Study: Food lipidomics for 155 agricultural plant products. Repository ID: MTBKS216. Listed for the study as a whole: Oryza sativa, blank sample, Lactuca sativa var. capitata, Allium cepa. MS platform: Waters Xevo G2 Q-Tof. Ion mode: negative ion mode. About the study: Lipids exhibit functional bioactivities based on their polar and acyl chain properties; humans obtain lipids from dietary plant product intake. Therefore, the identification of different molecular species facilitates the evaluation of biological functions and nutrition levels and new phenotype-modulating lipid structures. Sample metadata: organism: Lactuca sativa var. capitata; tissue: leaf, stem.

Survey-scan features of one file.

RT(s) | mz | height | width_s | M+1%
707 | 137.035 | 2.8e2 | 4 | -
707 | 694.443 | 2.3e2 | 1 | -
707 | 148.055 | 2.2e2 | 2 | -
708 | 123.057 | 2.0e2 | 2 | -
708 | 187.948 | 1.5e2 | 4 | -
708 | 119.951 | 1.3e2 | 1 | -
708 | 226.899 | 1.2e2 | 2 | -
708 | 139.010 | 1.6e2 | 2 | -
708 | 148.049 | 1.4e2 | 2 | -
709 | 146.966 | 2.9e2 | 6 | -
709 | 195.814 | 2.2e2 | 3 | -
709 | 756.457 | 1.9e2 | 2 | -
709 | 695.458 | 4.9e2 | 3 | -
709 | 324.716 | 2.7e2 | 1 | -
710 | 320.721 | 2.3e2 | 3 | -
710 | 694.451 | 1.4e2 | 2 | -
710 | 221.848 | 2.2e2 | 1 | -
711 | 693.436 | 4.8e2 | 2 | -
711 | 672.463 | 3.0e2 | 1 | -
711 | 144.884 | 3.5e2 | 2 | -
712 | 106.041 | 2.0e2 | 2 | -
712 | 110.032 | 1.5e2 | 1 | -
712 | 219.848 | 1.8e2 | 1 | -
713 | 197.814 | 3.0e2 | 4 | -
713 | 691.428 | 2.0e2 | 2 | -
713 | 318.720 | 1.5e2 | 2 | -
713 | 257.821 | 2.3e2 | 1 | -
713 | 107.023 | 1.7e2 | 3 | -
714 | 187.941 | 1.3e2 | 1 | -
714 | 136.055 | 1.5e2 | 4 | -
714 | 148.054 | 2.3e2 | 2 | -
714 | 139.009 | 2.1e2 | 5 | -
714 | 139.051 | 1.8e2 | 2 | -
715 | 320.713 | 2.5e2 | 2 | -
716 | 197.808 | 3.5e2 | 4 | -
716 | 124.055 | 1.4e2 | 2 | -
716 | 146.967 | 4.5e2 | 2 | -
717 | 137.008 | 2.0e2 | 2 | -
717 | 119.947 | 2.1e2 | 2 | -
717 | 127.052 | 2.8e2 | 3 | -
717 | 195.813 | 2.8e2 | 2 | -
717 | 106.042 | 2.3e2 | 4 | -
718 | 320.716 | 3.8e2 | 2 | -
718 | 123.061 | 2.5e2 | 1 | -
718 | 121.044 | 1.5e2 | 1 | -
718 | 139.006 | 1.4e2 | 2 | -
719 | 696.465 | 2.1e2 | 3 | -
719 | 142.876 | 2.0e2 | 1 | -
720 | 112.997 | 1.4e2 | 2 | -
720 | 226.902 | 1.9e2 | 2 | -
720 | 320.719 | 2.7e2 | 2 | -
720 | 691.431 | 1.4e2 | 3 | -
721 | 322.718 | 4.1e2 | 2 | -
721 | 134.034 | 3.0e2 | 2 | -
721 | 121.028 | 2.4e2 | 1 | -
722 | 669.454 | 2.9e2 | 2 | -
722 | 219.846 | 1.7e2 | 2 | -
722 | 694.461 | 1.7e2 | 2 | -
722 | 695.465 | 3.8e2 | 2 | -
722 | 146.972 | 2.5e2 | 1 | -
722 | 142.883 | 2.2e2 | 3 | -
722 | 670.434 | 1.5e2 | 3 | -
722 | 123.057 | 4.7e2 | 1 | -
722 | 734.446 | 1.3e2 | 2 | -
723 | 672.471 | 2.5e2 | 4 | 65
723 | 124.054 | 3.7e2 | 1 | -
723 | 169.879 | 1.3e2 | 1 | -
723 | 181.934 | 1.9e2 | 1 | -
724 | 697.466 | 3.0e2 | 2 | -
724 | 696.472 | 2.9e2 | 3 | -
724 | 756.449 | 1.7e2 | 1 | -
724 | 261.892 | 2.1e2 | 1 | -
724 | 670.456 | 1.6e2 | 2 | -
724 | 693.452 | 3.9e2 | 6 | 60
724 | 197.809 | 3.5e2 | 2 | -
724 | 142.881 | 4.2e2 | 1 | -
724 | 144.885 | 3.7e2 | 1 | -
724 | 673.471 | 1.7e2 | 2 | -
724 | 139.007 | 1.5e2 | 3 | -
725 | 106.046 | 1.8e2 | 2 | -
725 | 182.834 | 2.0e2 | 1 | -
725 | 148.052 | 1.8e2 | 2 | -
726 | 127.052 | 1.4e2 | 3 | -
726 | 693.405 | 1.4e2 | 2 | -
726 | 134.039 | 1.3e2 | 1 | -
727 | 322.718 | 4.0e2 | 4 | -
727 | 146.963 | 3.0e2 | 1 | -
727 | 142.881 | 2.5e2 | 1 | -
727 | 696.465 | 2.5e2 | 5 | -
727 | 187.943 | 2.5e2 | 2 | -
727 | 199.802 | 1.7e2 | 1 | -
728 | 937.525 | 1.6e2 | 2 | -
728 | 120.056 | 1.7e2 | 1 | -
728 | 137.038 | 2.5e2 | 1 | -
728 | 181.942 | 2.0e2 | 1 | -
728 | 318.724 | 1.9e2 | 1 | -
728 | 226.896 | 1.6e2 | 1 | -
729 | 181.938 | 2.1e2 | 2 | -
729 | 150.066 | 1.3e2 | 2 | -
729 | 320.715 | 3.8e2 | 3 | -
